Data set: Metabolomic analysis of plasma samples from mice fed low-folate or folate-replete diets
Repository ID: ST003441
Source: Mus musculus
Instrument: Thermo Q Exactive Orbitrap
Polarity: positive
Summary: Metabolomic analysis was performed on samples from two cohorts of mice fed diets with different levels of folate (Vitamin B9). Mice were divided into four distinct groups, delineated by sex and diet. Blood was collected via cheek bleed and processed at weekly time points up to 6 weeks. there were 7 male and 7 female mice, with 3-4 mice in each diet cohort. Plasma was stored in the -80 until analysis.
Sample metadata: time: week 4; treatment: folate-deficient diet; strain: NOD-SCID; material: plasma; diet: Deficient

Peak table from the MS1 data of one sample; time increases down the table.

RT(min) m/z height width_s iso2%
27.50 1089.781 1.1e5 5 -
27.50 1089.156 7.2e4 5 -
27.50 1036.560 5.1e4 2 -
27.50 1044.126 4.8e4 2 -
27.50 1066.473 6.6e4 2 -
27.51 1088.069 4.9e4 3 -
27.51 1035.610 4.9e4 2 -
27.51 1074.163 4.6e4 2 -
27.51 1090.283 5.4e4 3 -
27.52 1089.658 1.3e5 4 -
27.52 1065.221 8.1e4 1 -
27.52 1016.917 4.8e4 2 -
27.52 1046.537 4.6e4 2 -
27.52 1091.659 1.4e5 3 -
27.52 1087.409 6.6e4 2 -
27.52 1091.227 5.7e4 2 -
27.52 1045.154 5.5e4 2 -
27.52 1085.769 5.5e4 3 -
27.52 1056.156 5.1e4 3 -
27.52 1094.535 4.8e4 3 -
27.53 1084.427 1.4e5 3 -
27.53 1066.640 9.2e4 2 -
27.53 1076.075 6.5e4 2 -
27.53 1026.218 6.1e4 2 -
27.53 1051.620 5.1e4 1 -
27.54 1089.407 1.4e5 3 -
27.54 1090.034 7.3e4 4 -
27.54 1086.150 6.8e4 2 -
27.54 1089.030 5.7e4 2 -
27.54 1095.159 5.6e4 3 -
27.54 1074.062 5.5e4 4 -
27.54 1093.396 4.5e4 2 -
27.54 1089.531 1.2e5 6 -
27.54 1092.408 8.9e4 2 -
27.54 1072.754 5.3e4 2 -
27.54 1063.486 4.8e4 3 -
27.55 1054.999 7.0e4 2 -
27.55 1096.795 4.8e4 2 -
27.55 1053.874 7.6e4 3 -
27.55 1082.898 5.4e4 2 -
27.56 1052.369 1.0e5 2 -
27.56 1083.564 5.7e4 2 -
27.56 1097.150 5.1e4 5 -
27.56 1074.121 4.6e4 1 -
27.56 1072.825 4.5e4 3 -
27.56 1005.437 4.4e4 2 -
27.56 1044.723 4.2e4 3 -
27.56 1054.409 9.3e4 1 -
27.57 1074.723 8.3e4 3 -
27.57 1092.157 7.2e4 4 -
27.57 1090.678 5.6e4 2 -
27.57 1092.531 7.6e4 2 -
27.57 1073.806 5.9e4 3 -
27.57 1033.115 4.2e4 3 -
27.57 1087.026 7.4e4 2 -
27.57 1058.001 4.5e4 2 -
27.58 1078.005 6.2e4 3 -
27.58 1011.568 5.5e4 3 -
27.58 1074.941 9.6e4 1 -
27.58 1090.160 8.0e4 2 -
27.58 1039.345 7.3e4 2 -
27.58 1042.020 4.3e4 3 -
27.59 1045.293 5.6e4 3 -
27.59 1063.297 5.3e4 2 -
27.59 1093.296 4.6e4 1 -
27.59 1042.144 4.5e4 2 -
27.59 1095.491 9.6e4 2 -
27.59 1065.669 5.9e4 2 -
27.59 1056.837 5.0e4 1 -
27.59 1009.763 4.2e4 3 -
27.60 1097.081 8.1e4 2 -
27.60 1083.724 6.9e4 2 -
27.60 1097.438 5.0e4 4 -
27.60 1086.482 4.5e4 2 -
27.60 1069.834 5.2e4 3 -
27.60 1087.988 4.6e4 3 -
27.61 1080.780 1.0e5 2 -
27.61 1063.524 8.6e4 3 -
27.61 1072.673 7.1e4 2 -
27.61 1096.908 4.9e4 3 -
27.61 1049.259 4.4e4 2 -
27.61 1045.148 4.2e4 3 -
27.61 1045.417 6.7e4 3 -
27.61 1061.916 5.1e4 2 -
27.61 1084.297 4.5e4 3 -
27.61 1076.993 6.3e4 2 -
27.62 1090.988 5.3e4 3 -
27.63 1087.278 5.2e4 3 -
27.64 1085.298 4.9e4 3 -
27.64 1063.327 4.7e4 3 -
27.64 1094.281 6.1e4 2 -
27.64 1060.406 5.3e4 3 -
27.64 1042.497 4.4e4 1 -
27.65 1034.321 6.8e4 2 -
27.65 1081.788 5.6e4 2 -
27.65 1069.143 5.1e4 2 -
27.65 1076.724 4.4e4 2 -
27.65 1079.731 4.9e4 2 -
27.65 1074.471 4.4e4 2 -
27.65 1046.153 4.3e4 2 -
